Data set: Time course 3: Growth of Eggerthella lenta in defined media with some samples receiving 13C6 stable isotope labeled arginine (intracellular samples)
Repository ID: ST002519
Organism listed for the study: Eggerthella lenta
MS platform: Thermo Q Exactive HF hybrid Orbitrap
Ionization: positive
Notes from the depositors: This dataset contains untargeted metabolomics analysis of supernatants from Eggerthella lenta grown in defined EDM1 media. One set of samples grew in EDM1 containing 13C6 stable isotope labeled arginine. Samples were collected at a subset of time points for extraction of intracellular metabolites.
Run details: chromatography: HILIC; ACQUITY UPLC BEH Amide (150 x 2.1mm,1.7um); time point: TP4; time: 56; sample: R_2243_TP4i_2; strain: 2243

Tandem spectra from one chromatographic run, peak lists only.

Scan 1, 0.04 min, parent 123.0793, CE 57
<mz>51.819 55.667 56.931 85.588 97.595 100.253 113.547 116.275</mz>
<i>81 95 73 75 86 100 79 82</i>

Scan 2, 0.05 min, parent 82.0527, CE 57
<mz>52.137</mz>
<i>100</i>

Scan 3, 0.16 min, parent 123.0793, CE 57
<mz>52.198 52.442 76.236</mz>
<i>97 91 100</i>

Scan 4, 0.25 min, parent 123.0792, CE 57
<mz>52.112 61.068 67.757 75.787</mz>
<i>81 85 86 100</i>

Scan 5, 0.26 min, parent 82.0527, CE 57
<mz>74.113 77.002</mz>
<i>100 98</i>

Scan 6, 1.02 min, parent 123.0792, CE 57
<mz>60.537 62.947 70.264 88.889</mz>
<i>84 100 95 94</i>

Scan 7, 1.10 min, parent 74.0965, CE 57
<mz>74.097</mz>
<i>100</i>

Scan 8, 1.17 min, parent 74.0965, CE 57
<mz>74.097</mz>
<i>100</i>

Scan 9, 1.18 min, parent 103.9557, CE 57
<mz>62.929</mz>
<i>100</i>

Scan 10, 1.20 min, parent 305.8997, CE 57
<mz>52.851 62.632 83.973 136.868 219.164</mz>
<i>65 62 76 61 100</i>

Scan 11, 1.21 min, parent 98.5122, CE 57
<mz>55.935 56.943 57.935 57.943 70.065 72.937 73.938 74.953 90.948</mz>
<i>31 100 6 2 2 75 1 1 20</i>

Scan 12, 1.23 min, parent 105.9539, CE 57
<mz>64.927 82.938</mz>
<i>100 1</i>

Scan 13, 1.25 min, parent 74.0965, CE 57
<mz>74.060 74.097</mz>
<i>1 100</i>

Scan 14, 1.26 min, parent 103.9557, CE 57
<mz>62.929</mz>
<i>100</i>

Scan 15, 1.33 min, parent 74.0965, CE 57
<mz>74.060 74.097</mz>
<i>1 100</i>

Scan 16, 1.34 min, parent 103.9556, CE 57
<mz>62.929</mz>
<i>100</i>

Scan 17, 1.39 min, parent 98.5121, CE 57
<mz>55.935 56.050 56.943 57.935 57.943 70.065 72.937 73.938 74.953 90.948</mz>
<i>29 2 100 5 2 4 73 2 1 25</i>

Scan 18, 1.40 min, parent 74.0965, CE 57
<mz>74.060 74.097</mz>
<i>1 100</i>

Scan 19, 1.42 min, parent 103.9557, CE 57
<mz>62.929 80.940</mz>
<i>100 1</i>

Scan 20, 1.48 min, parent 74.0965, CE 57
<mz>74.060 74.097</mz>
<i>1 100</i>

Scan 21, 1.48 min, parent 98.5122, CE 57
<mz>55.935 56.943 57.935 57.943 70.065 72.937 73.938 74.953 90.948 91.948</mz>
<i>31 100 7 3 4 91 2 2 35 1</i>

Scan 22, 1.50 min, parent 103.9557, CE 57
<mz>62.929</mz>
<i>100</i>

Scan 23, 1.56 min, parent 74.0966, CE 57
<mz>74.060 74.097</mz>
<i>1 100</i>

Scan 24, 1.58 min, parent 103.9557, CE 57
<mz>62.929</mz>
<i>100</i>

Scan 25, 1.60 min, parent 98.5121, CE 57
<mz>55.935 56.050 56.943 57.935 57.943 70.065 72.937 73.938 74.953 90.948</mz>
<i>32 1 94 8 3 4 100 2 1 44</i>

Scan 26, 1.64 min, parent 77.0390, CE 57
<mz>61.011 62.019 62.990 63.998</mz>
<i>30 8 4 100</i>

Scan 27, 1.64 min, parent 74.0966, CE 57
<mz>74.060 74.097</mz>
<i>1 100</i>

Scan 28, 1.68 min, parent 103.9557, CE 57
<mz>62.929 80.940</mz>
<i>100 1</i>

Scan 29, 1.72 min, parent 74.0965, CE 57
<mz>74.097</mz>
<i>100</i>

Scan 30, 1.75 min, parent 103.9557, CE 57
<mz>62.929 80.940</mz>
<i>100 1</i>
